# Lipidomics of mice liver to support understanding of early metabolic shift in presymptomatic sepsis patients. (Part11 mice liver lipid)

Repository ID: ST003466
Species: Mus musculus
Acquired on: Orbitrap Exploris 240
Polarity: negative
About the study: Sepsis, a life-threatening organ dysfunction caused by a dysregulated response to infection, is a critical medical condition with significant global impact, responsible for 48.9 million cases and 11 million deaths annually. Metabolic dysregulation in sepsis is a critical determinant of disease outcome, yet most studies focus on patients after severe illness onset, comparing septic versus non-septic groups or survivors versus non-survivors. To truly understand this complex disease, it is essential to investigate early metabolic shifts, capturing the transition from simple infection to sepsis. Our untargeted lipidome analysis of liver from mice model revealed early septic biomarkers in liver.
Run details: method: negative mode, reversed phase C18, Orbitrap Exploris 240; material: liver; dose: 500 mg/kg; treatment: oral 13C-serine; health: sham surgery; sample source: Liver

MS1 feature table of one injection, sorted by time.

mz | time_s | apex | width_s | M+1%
817.557 | 592 | 1.8e5 | 11 | -
1139.154 | 592 | 1.2e5 | 9 | 87
725.442 | 593 | 1.3e5 | 9 | 43
219.845 | 594 | 4.8e5 | 17 | -
221.842 | 594 | 3.3e5 | 18 | -
207.837 | 594 | 2.4e5 | 18 | -
724.309 | 594 | 1.8e5 | 8 | 43
1046.014 | 594 | 1.4e5 | 5 | -
734.338 | 594 | 1.1e5 | 8 | 36
492.109 | 594 | 1.1e5 | 17 | -
968.107 | 594 | 9.2e4 | 11 | 67
205.840 | 594 | 2.1e5 | 18 | -
261.892 | 594 | 1.5e5 | 19 | -
255.822 | 595 | 1.4e5 | 13 | -
294.885 | 596 | 1.2e5 | 16 | -
947.178 | 596 | 1.5e5 | 11 | 82
310.931 | 597 | 1.9e5 | 15 | -
257.819 | 597 | 1.2e5 | 16 | -
502.859 | 598 | 1.2e5 | 15 | -
248.900 | 598 | 1.2e5 | 18 | -
570.846 | 598 | 1.1e5 | 15 | -
508.876 | 598 | 1.3e5 | 13 | -
378.918 | 599 | 1.6e5 | 13 | -
440.889 | 600 | 2.4e5 | 15 | -
372.901 | 600 | 1.9e5 | 17 | -
1097.200 | 600 | 1.1e5 | 8 | -
1099.198 | 600 | 1.0e5 | 10 | 56
1021.184 | 602 | 2.7e5 | 11 | 77
254.957 | 602 | 1.7e5 | 35 | -
341.049 | 602 | 4.4e5 | 36 | -
1019.181 | 602 | 2.2e5 | 9 | 97
1098.200 | 602 | 1.2e5 | 10 | -
1074.093 | 603 | 1.0e5 | 5 | -
1083.120 | 603 | 9.7e4 | 5 | 84
945.186 | 604 | 1.1e5 | 7 | -
743.139 | 604 | 3.5e5 | 9 | 67
984.206 | 604 | 2.6e5 | 12 | -
208.977 | 604 | 1.2e5 | 18 | -
1164.512 | 605 | 1.2e5 | 16 | 66
222.985 | 605 | 9.2e4 | 7 | -
817.158 | 606 | 1.8e5 | 8 | 76
608.526 | 606 | 1.3e5 | 7 | 51
1012.559 | 606 | 1.2e5 | 15 | -
1045.519 | 606 | 1.1e5 | 14 | -
882.553 | 606 | 5.2e5 | 12 | -
595.101 | 606 | 4.3e5 | 8 | 45
494.245 | 606 | 3.1e5 | 64 | 25
950.525 | 606 | 2.8e5 | 12 | -
983.205 | 606 | 2.7e5 | 10 | -
985.205 | 606 | 2.6e5 | 10 | 58
848.584 | 606 | 1.8e5 | 12 | 33
1053.169 | 606 | 1.3e5 | 15 | -
491.359 | 606 | 1.3e5 | 12 | 37
1159.498 | 606 | 1.3e5 | 14 | 49
1050.526 | 606 | 1.1e5 | 11 | -
914.552 | 607 | 3.3e5 | 11 | 74
204.974 | 607 | 2.4e5 | 33 | -
889.553 | 607 | 2.3e5 | 14 | 81
1034.554 | 607 | 2.2e5 | 12 | 78
1001.173 | 607 | 1.8e5 | 11 | -
1127.167 | 607 | 1.4e5 | 10 | -
1086.498 | 607 | 1.3e5 | 15 | 61
978.526 | 607 | 1.2e5 | 10 | -
1034.489 | 607 | 1.2e5 | 14 | 83
1055.166 | 607 | 1.1e5 | 14 | 66
977.535 | 607 | 1.1e5 | 10 | -
1113.505 | 607 | 9.9e4 | 15 | -
958.538 | 607 | 9.8e4 | 13 | 47
899.151 | 607 | 8.9e4 | 8 | -
976.523 | 607 | 8.6e4 | 12 | -
1090.507 | 607 | 2.9e5 | 13 | 52
1011.205 | 607 | 2.2e5 | 6 | 78
964.571 | 607 | 2.0e5 | 9 | -
992.566 | 607 | 1.5e5 | 12 | 57
972.519 | 607 | 1.3e5 | 13 | 64
1013.561 | 607 | 1.0e5 | 10 | 48
1007.164 | 608 | 4.3e5 | 11 | -
1009.161 | 608 | 3.6e5 | 12 | 61
1079.187 | 608 | 3.1e5 | 9 | 88
944.570 | 608 | 2.7e5 | 12 | 63
883.556 | 608 | 2.7e5 | 11 | 40
982.539 | 608 | 1.7e5 | 11 | 75
1037.119 | 608 | 1.6e5 | 10 | -
1021.516 | 608 | 1.6e5 | 11 | -
819.157 | 608 | 1.4e5 | 9 | -
1036.117 | 608 | 1.3e5 | 9 | -
1030.188 | 608 | 1.1e5 | 6 | -
1100.088 | 608 | 1.0e5 | 12 | -
1072.096 | 608 | 9.8e4 | 8 | -
1046.517 | 608 | 9.6e4 | 14 | -
847.581 | 609 | 3.4e5 | 12 | -
207.976 | 609 | 3.0e5 | 22 | -
922.150 | 609 | 1.8e5 | 7 | -
807.103 | 609 | 1.5e5 | 8 | 53
966.505 | 609 | 1.4e5 | 12 | 61
1128.170 | 609 | 1.4e5 | 10 | 95
1083.185 | 609 | 1.1e5 | 10 | -
346.018 | 609 | 5.0e5 | 24 | -
888.550 | 609 | 4.5e5 | 12 | -
1096.524 | 609 | 3.4e5 | 15 | 68
203.087 | 609 | 2.6e5 | 12 | -
1018.510 | 609 | 2.1e5 | 14 | 62
1158.495 | 609 | 2.0e5 | 15 | -
951.529 | 609 | 1.5e5 | 12 | 70
1044.510 | 609 | 1.3e5 | 14 | -
1112.498 | 609 | 1.2e5 | 11 | -
201.071 | 609 | 1.2e5 | 6 | -
203.074 | 609 | 1.1e5 | 12 | -
1089.505 | 609 | 1.1e5 | 14 | -
891.552 | 609 | 9.2e4 | 10 | -
1003.170 | 610 | 2.4e5 | 9 | 81
921.150 | 610 | 1.9e5 | 8 | -
1002.173 | 610 | 1.8e5 | 10 | -
956.536 | 610 | 1.7e5 | 14 | 59
1038.119 | 610 | 1.3e5 | 10 | 88
923.149 | 611 | 1.5e5 | 8 | -
1073.098 | 611 | 1.0e5 | 10 | -
1102.088 | 611 | 8.8e4 | 13 | -
716.523 | 611 | 6.7e5 | 14 | 47
1008.164 | 611 | 3.7e5 | 11 | -
1226.482 | 611 | 1.1e5 | 16 | -
1054.170 | 611 | 1.1e5 | 17 | -
313.054 | 611 | 1.1e5 | 15 | -
1060.554 | 612 | 1.2e5 | 11 | -
801.476 | 612 | 1.1e5 | 11 | 71
955.121 | 613 | 2.4e5 | 13 | -
857.609 | 613 | 2.1e5 | 14 | 36
1064.137 | 613 | 9.0e4 | 11 | -
760.354 | 614 | 2.5e5 | 8 | 37
954.122 | 614 | 2.4e5 | 13 | -
1031.156 | 614 | 1.5e5 | 13 | 43
229.921 | 614 | 1.5e5 | 15 | -
935.111 | 614 | 1.1e5 | 15 | -
212.911 | 614 | 9.5e4 | 13 | -
241.946 | 614 | 8.8e4 | 5 | -
795.466 | 614 | 8.8e4 | 9 | 39
303.939 | 614 | 8.6e4 | 9 | -
219.845 | 615 | 4.8e5 | 13 | -
1141.153 | 615 | 1.8e5 | 12 | 65
1139.153 | 615 | 1.7e5 | 16 | -
217.866 | 615 | 1.6e5 | 10 | -
261.892 | 615 | 1.5e5 | 11 | -
956.121 | 615 | 1.3e5 | 15 | 63
239.903 | 615 | 1.0e5 | 16 | -
231.918 | 615 | 9.8e4 | 13 | -
271.921 | 615 | 8.8e4 | 18 | -
751.458 | 615 | 3.2e5 | 12 | 45
953.121 | 615 | 2.3e5 | 15 | -
679.496 | 615 | 2.3e5 | 10 | 41
205.840 | 615 | 2.0e5 | 10 | -
221.842 | 616 | 3.1e5 | 13 | -
750.325 | 617 | 3.2e5 | 9 | 41
1140.155 | 617 | 1.8e5 | 10 | -
747.483 | 617 | 1.5e5 | 8 | 52
1063.137 | 617 | 1.3e5 | 10 | -
434.871 | 617 | 1.3e5 | 13 | -
1088.158 | 617 | 1.2e5 | 7 | 92
1187.136 | 617 | 1.1e5 | 9 | 83
1061.138 | 617 | 1.1e5 | 9 | 87
754.321 | 617 | 1.0e5 | 9 | 45
308.908 | 617 | 9.1e4 | 39 | -
570.847 | 617 | 1.3e5 | 11 | -
255.822 | 617 | 1.1e5 | 11 | -
638.833 | 617 | 8.9e4 | 11 | -
242.943 | 618 | 4.1e5 | 14 | -
502.859 | 618 | 1.2e5 | 13 | -
257.819 | 618 | 1.1e5 | 11 | -
378.918 | 619 | 1.5e5 | 12 | -
576.863 | 619 | 9.3e4 | 8 | -
321.904 | 619 | 8.8e4 | 13 | -
288.936 | 620 | 2.4e5 | 37 | -
207.837 | 620 | 2.1e5 | 9 | -
917.185 | 621 | 6.6e5 | 7 | 83
926.080 | 621 | 1.9e5 | 6 | 77
977.157 | 621 | 2.5e5 | 7 | 90
937.111 | 621 | 2.1e5 | 9 | 93
903.152 | 622 | 3.8e5 | 6 | 71
944.186 | 623 | 8.7e4 | 5 | -
945.182 | 623 | 1.3e5 | 7 | -
1022.447 | 623 | 1.1e5 | 7 | -
1109.107 | 624 | 6.7e5 | 19 | -
932.105 | 624 | 2.9e5 | 2 | -
1129.172 | 624 | 2.7e5 | 15 | -
1006.121 | 624 | 1.7e5 | 5 | -
996.079 | 624 | 1.5e5 | 6 | -
1111.104 | 624 | 1.4e5 | 3 | -
998.080 | 624 | 1.3e5 | 6 | -
1085.128 | 625 | 5.7e5 | 10 | -
1087.127 | 625 | 4.2e5 | 10 | 79
887.487 | 625 | 2.6e5 | 15 | -
1048.444 | 625 | 1.9e5 | 5 | -
1100.459 | 625 | 1.6e5 | 7 | -
462.116 | 625 | 1.3e5 | 8 | -
1149.197 | 625 | 1.3e5 | 4 | -
1113.147 | 625 | 1.3e5 | 4 | -
965.195 | 625 | 4.3e5 | 10 | -
1026.449 | 625 | 4.3e5 | 16 | -
729.106 | 625 | 2.4e5 | 10 | -
852.512 | 625 | 2.3e5 | 13 | -
913.481 | 625 | 1.6e5 | 15 | -
984.206 | 625 | 1.4e5 | 7 | -
971.202 | 625 | 8.8e4 | 7 | -
1053.248 | 626 | 6.6e5 | 12 | -
967.192 | 626 | 4.3e5 | 8 | 64
789.144 | 626 | 3.0e5 | 6 | -
1168.119 | 626 | 2.2e5 | 16 | -
791.144 | 626 | 2.0e5 | 8 | -
507.121 | 626 | 1.9e5 | 10 | -
899.505 | 626 | 1.8e5 | 14 | -
1178.150 | 626 | 1.6e5 | 6 | -
1154.131 | 626 | 1.3e5 | 7 | -
890.195 | 626 | 1.3e5 | 7 | -
1086.129 | 627 | 4.6e5 | 9 | -
886.484 | 627 | 4.5e5 | 15 | -
929.517 | 627 | 2.4e5 | 14 | -
914.473 | 627 | 2.1e5 | 12 | 85
1102.212 | 627 | 1.6e5 | 18 | -
1010.477 | 627 | 1.5e5 | 12 | -
876.144 | 627 | 1.5e5 | 7 | -
1013.198 | 627 | 1.4e5 | 8 | -
830.544 | 627 | 1.4e5 | 5 | -
919.495 | 627 | 1.3e5 | 7 | -
770.552 | 627 | 6.7e5 | 11 | -
201.071 | 627 | 3.8e5 | 12 | -
727.107 | 627 | 3.7e5 | 8 | 75
461.116 | 627 | 3.3e5 | 9 | -
980.458 | 627 | 2.2e5 | 15 | -
892.484 | 627 | 2.1e5 | 10 | -
955.461 | 627 | 1.7e5 | 18 | -
421.226 | 627 | 1.5e5 | 16 | -
1028.454 | 627 | 1.4e5 | 4 | -
1034.477 | 627 | 1.2e5 | 17 | -
389.094 | 628 | 6.5e5 | 9 | 22
880.520 | 628 | 5.8e5 | 12 | 56
900.517 | 628 | 3.6e5 | 12 | 57
298.047 | 628 | 3.5e5 | 10 | -
1022.216 | 628 | 3.5e5 | 12 | -
953.471 | 628 | 1.7e5 | 11 | -
948.455 | 628 | 1.7e5 | 14 | -
957.463 | 628 | 1.6e5 | 14 | -
888.472 | 628 | 1.3e5 | 13 | -
928.514 | 629 | 5.1e5 | 12 | -
825.500 | 629 | 3.3e5 | 16 | -
1055.246 | 629 | 3.0e5 | 11 | 53
299.044 | 629 | 3.0e5 | 8 | -
949.510 | 629 | 1.5e5 | 14 | -
203.074 | 629 | 4.1e5 | 6 | -
1094.441 | 629 | 3.3e5 | 18 | -
1070.218 | 629 | 1.8e5 | 18 | 68
892.605 | 629 | 1.7e5 | 8 | -
241.063 | 629 | 1.6e5 | 9 | -
343.994 | 629 | 1.5e5 | 25 | -
1131.122 | 629 | 1.3e5 | 6 | -
1079.173 | 629 | 1.2e5 | 9 | -
1026.393 | 630 | 2.8e5 | 4 | -
1067.219 | 630 | 1.7e5 | 17 | -
256.317 | 630 | 1.1e5 | 7 | -
1128.174 | 630 | 6.4e5 | 13 | -
850.500 | 630 | 5.0e5 | 14 | -
1054.247 | 630 | 4.8e5 | 12 | -
1050.251 | 630 | 3.0e5 | 11 | -
911.465 | 630 | 2.9e5 | 12 | 58
1139.233 | 630 | 2.5e5 | 17 | -
766.465 | 630 | 2.3e5 | 7 | -
971.507 | 630 | 2.2e5 | 15 | -
227.494 | 630 | 1.8e5 | 12 | -
1038.229 | 630 | 1.4e5 | 5 | -
491.359 | 630 | 1.3e5 | 10 | -
225.032 | 630 | 1.2e5 | 11 | -
824.497 | 631 | 6.2e5 | 17 | -
898.503 | 631 | 5.8e5 | 14 | -
851.510 | 631 | 4.8e5 | 14 | -
1110.107 | 631 | 3.6e5 | 20 | -
1174.152 | 631 | 2.4e5 | 13 | 100
767.632 | 631 | 2.4e5 | 10 | -
1121.135 | 631 | 2.3e5 | 12 | -
1026.365 | 631 | 2.2e5 | 4 | -
948.507 | 631 | 2.2e5 | 15 | -
918.486 | 631 | 2.1e5 | 15 | -
882.522 | 631 | 1.8e5 | 11 | -
1138.241 | 631 | 1.6e5 | 10 | -
790.539 | 631 | 8.7e4 | 9 | -
903.517 | 632 | 6.3e5 | 16 | 42
742.539 | 632 | 3.9e5 | 16 | 54
996.501 | 632 | 2.3e5 | 10 | -
1095.444 | 632 | 1.9e5 | 11 | -
953.125 | 632 | 1.9e5 | 12 | -
1063.168 | 632 | 1.6e5 | 7 | -
1061.230 | 632 | 1.5e5 | 7 | -
908.465 | 632 | 1.5e5 | 7 | -
1030.151 | 632 | 1.1e5 | 7 | -
826.496 | 632 | 3.2e5 | 16 | 48
1165.123 | 632 | 3.0e5 | 16 | -
954.459 | 632 | 2.4e5 | 17 | -
1140.227 | 632 | 2.0e5 | 19 | -
1048.238 | 632 | 1.9e5 | 6 | -
1152.131 | 632 | 1.3e5 | 5 | -
829.534 | 633 | 2.5e5 | 13 | -
970.440 | 633 | 1.7e5 | 15 | -
1153.130 | 633 | 1.6e5 | 10 | -
894.485 | 633 | 1.3e5 | 5 | -
919.495 | 634 | 1.7e5 | 6 | -
981.466 | 634 | 1.4e5 | 7 | -
1139.143 | 634 | 1.2e5 | 8 | -
643.106 | 634 | 1.1e5 | 6 | -
1122.136 | 634 | 1.0e5 | 5 | -
986.472 | 634 | 9.8e4 | 5 | -
1145.199 | 634 | 4.8e5 | 8 | 100
1032.470 | 634 | 4.3e5 | 18 | 66
1166.121 | 634 | 3.8e5 | 17 | 75
970.501 | 634 | 3.0e5 | 16 | -
641.106 | 634 | 1.7e5 | 6 | -
1028.460 | 634 | 1.7e5 | 5 | -
1022.447 | 634 | 1.6e5 | 6 | -
1086.129 | 634 | 1.1e5 | 7 | -
1130.112 | 634 | 9.9e4 | 9 | -
960.473 | 634 | 9.7e4 | 5 | -
1059.232 | 634 | 9.1e4 | 6 | -
595.101 | 635 | 5.2e5 | 8 | 55
1026.169 | 635 | 3.3e5 | 8 | -
1069.217 | 635 | 2.2e5 | 18 | -
1100.459 | 635 | 1.9e5 | 7 | -
1137.245 | 635 | 1.6e5 | 8 | -
954.125 | 635 | 1.5e5 | 7 | -
642.107 | 635 | 1.3e5 | 5 | -
1253.178 | 635 | 9.4e4 | 6 | -
1164.122 | 636 | 3.2e5 | 17 | -
1048.444 | 636 | 1.2e5 | 7 | -
1029.165 | 636 | 1.1e5 | 6 | -
1038.425 | 636 | 1.0e5 | 5 | -
1016.493 | 636 | 1.0e5 | 5 | -
898.578 | 636 | 9.3e4 | 9 | -
922.513 | 636 | 1.1e5 | 9 | 61
1142.224 | 636 | 1.0e5 | 5 | -
944.184 | 636 | 8.7e4 | 5 | 90
979.159 | 637 | 9.3e4 | 6 | 59
860.541 | 638 | 2.0e5 | 9 | -
1142.084 | 638 | 9.7e4 | 11 | 101
978.157 | 638 | 8.9e4 | 6 | -
966.195 | 638 | 3.4e5 | 15 | -
1012.200 | 638 | 1.5e5 | 11 | 78
1011.201 | 638 | 1.3e5 | 13 | -
877.142 | 638 | 1.2e5 | 13 | 61
896.154 | 639 | 1.5e5 | 15 | 57
803.105 | 639 | 1.3e5 | 13 | 74
893.155 | 640 | 4.0e5 | 13 | 81
876.145 | 640 | 1.3e5 | 15 | -
969.190 | 641 | 1.1e5 | 15 | -
257.819 | 649 | 1.5e5 | 149 | -
786.369 | 652 | 6.2e5 | 12 | 47
780.336 | 652 | 3.9e5 | 12 | 42
799.347 | 652 | 1.7e5 | 14 | 42
229.874 | 652 | 1.4e5 | 20 | -
239.949 | 652 | 1.4e5 | 20 | -
225.897 | 652 | 1.3e5 | 21 | -
796.397 | 652 | 1.1e5 | 8 | 50
827.456 | 652 | 1.4e5 | 10 | -
212.911 | 652 | 1.1e5 | 10 | -
773.499 | 653 | 6.3e5 | 10 | 40
743.139 | 653 | 5.1e5 | 9 | 70
940.484 | 653 | 4.9e5 | 12 | -
704.515 | 653 | 2.4e5 | 10 | -
879.516 | 653 | 2.1e5 | 11 | -
772.502 | 653 | 1.6e5 | 10 | -
1131.132 | 653 | 1.5e5 | 10 | -
695.483 | 653 | 1.5e5 | 11 | 51
891.175 | 653 | 1.5e5 | 8 | -
892.176 | 653 | 1.4e5 | 9 | -
880.606 | 653 | 1.2e5 | 12 | -
750.481 | 653 | 9.0e4 | 10 | -
722.502 | 654 | 1.9e5 | 10 | 44
1138.430 | 654 | 1.2e5 | 10 | -
977.152 | 654 | 8.6e4 | 14 | -
221.025 | 654 | 6.6e5 | 37 | 8
800.497 | 654 | 2.4e5 | 12 | -
1008.470 | 654 | 2.4e5 | 10 | 57
1002.454 | 654 | 1.7e5 | 11 | 53
801.126 | 654 | 1.2e5 | 8 | 74
868.485 | 654 | 1.1e5 | 8 | 39
894.487 | 654 | 1.0e5 | 12 | -
749.478 | 655 | 1.9e5 | 9 | -
1132.134 | 655 | 1.9e5 | 9 | 85
779.479 | 655 | 1.7e5 | 10 | 22
746.137 | 655 | 1.6e5 | 7 | -
1070.442 | 655 | 1.6e5 | 12 | -
856.524 | 655 | 1.5e5 | 10 | 54
1076.459 | 655 | 1.4e5 | 9 | 52
930.455 | 655 | 1.2e5 | 13 | -
203.087 | 655 | 1.2e5 | 12 | -
881.609 | 655 | 8.9e4 | 11 | -
1486.086 | 655 | 8.9e4 | 9 | 107
840.506 | 656 | 2.0e5 | 11 | 54
826.500 | 656 | 1.5e5 | 10 | -
504.135 | 656 | 9.4e4 | 26 | 31
1025.162 | 656 | 5.1e5 | 12 | 103
346.018 | 656 | 3.7e5 | 17 | 15
953.122 | 656 | 2.7e5 | 10 | -
954.122 | 656 | 2.7e5 | 9 | 94
821.481 | 656 | 2.5e5 | 12 | 46
228.960 | 656 | 1.7e5 | 53 | -
